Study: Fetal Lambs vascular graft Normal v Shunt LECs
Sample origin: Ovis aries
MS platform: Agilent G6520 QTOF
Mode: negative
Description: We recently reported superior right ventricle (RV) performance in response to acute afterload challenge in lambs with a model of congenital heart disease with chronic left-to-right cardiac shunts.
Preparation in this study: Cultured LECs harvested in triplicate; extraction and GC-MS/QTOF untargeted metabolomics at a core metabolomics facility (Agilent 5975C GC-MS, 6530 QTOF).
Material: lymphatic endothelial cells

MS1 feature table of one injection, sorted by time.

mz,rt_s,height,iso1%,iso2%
446.896,34,8.1e2,-,-
323.009,35,1.2e3,-,-
1016.995,35,1.1e3,-,-
482.945,36,8.8e2,-,-
258.918,37,8.9e2,-,-
165.001,39,1.3e3,-,-
339.198,39,1.1e3,-,-
218.923,40,1.8e3,-,-
194.938,40,1.3e3,-,-
277.207,40,1.1e3,-,-
222.026,40,9.5e2,-,-
422.846,41,9.8e2,-,-
209.002,41,8.8e2,-,-
295.228,42,1.2e3,-,-
181.001,42,1.2e3,-,-
301.214,42,8.8e2,-,-
365.020,42,8.8e2,-,-
438.858,43,1.4e3,-,-
241.974,43,1.0e3,-,-
286.976,43,1.0e3,-,-
198.875,43,8.5e2,-,-
174.953,43,8.4e2,-,-
1036.066,43,8.1e2,-,-
202.028,44,1.7e3,-,-
323.007,44,1.3e3,-,-
303.989,44,1.0e3,-,-
470.891,44,1.0e3,-,-
486.945,44,8.8e2,-,-
363.011,44,8.3e2,-,-
182.964,45,1.6e3,-,-
434.882,45,1.1e3,-,-
235.183,45,9.3e2,-,-
185.154,45,8.3e2,-,-
222.027,47,8.1e2,-,-
254.900,48,1.7e3,-,-
189.005,48,1.0e3,-,-
208.072,48,9.8e2,-,-
129.091,49,1.4e3,-,-
297.242,49,1.0e3,-,-
173.959,49,9.7e2,-,-
486.937,51,1.0e3,-,-
352.850,51,9.4e2,-,-
336.971,52,1.0e3,-,-
130.993,53,8.8e2,-,-
130.991,54,8.2e2,-,-
121.034,55,1.6e3,-,-
277.197,55,1.0e3,-,-
1042.030,55,9.0e2,-,-
350.842,55,8.8e2,-,-
196.875,56,1.4e3,-,-
408.857,56,1.4e3,-,-
222.024,56,9.9e2,-,-
1040.037,56,9.6e2,-,-
209.004,56,8.2e2,-,-
342.958,57,1.1e3,-,-
230.983,57,9.6e2,-,-
412.839,58,1.3e3,-,-
223.023,58,8.8e2,-,-
470.882,58,8.8e2,-,-
188.940,58,8.8e2,-,-
161.003,59,1.0e3,-,-
438.855,60,1.6e3,-,-
171.102,60,1.2e3,-,-
181.005,60,1.0e3,-,-
450.879,60,8.7e2,-,-
235.181,60,8.2e2,-,-
164.999,61,1.0e3,-,-
424.838,61,1.0e3,-,-
252.903,63,1.4e3,-,-
241.971,63,1.0e3,-,-
402.976,63,1.0e3,-,-
546.958,63,8.2e2,-,-
422.845,64,1.1e3,-,-
472.893,64,8.7e2,-,-
220.927,65,8.8e2,-,-
361.009,66,1.2e3,-,-
262.929,66,1.1e3,-,-
436.865,67,1.3e3,-,-
129.089,68,1.3e3,-,-
177.041,68,1.1e3,-,-
422.856,68,1.0e3,-,-
173.958,69,9.0e2,-,-
292.889,69,8.3e2,-,-
323.006,70,1.1e3,-,-
339.201,70,1.1e3,-,-
247.059,70,1.1e3,-,-
342.958,70,1.0e3,-,-
182.964,72,1.6e3,-,-
410.851,72,1.5e3,-,-
196.879,72,1.3e3,-,-
484.943,72,9.6e2,-,-
426.835,72,9.0e2,-,-
342.964,73,8.8e2,-,-
130.992,74,8.3e2,-,-
323.010,75,1.3e3,-,-
165.004,75,1.2e3,-,-
208.070,75,1.2e3,-,-
286.973,75,9.4e2,-,-
436.861,76,1.4e3,-,-
218.926,76,1.3e3,-,-
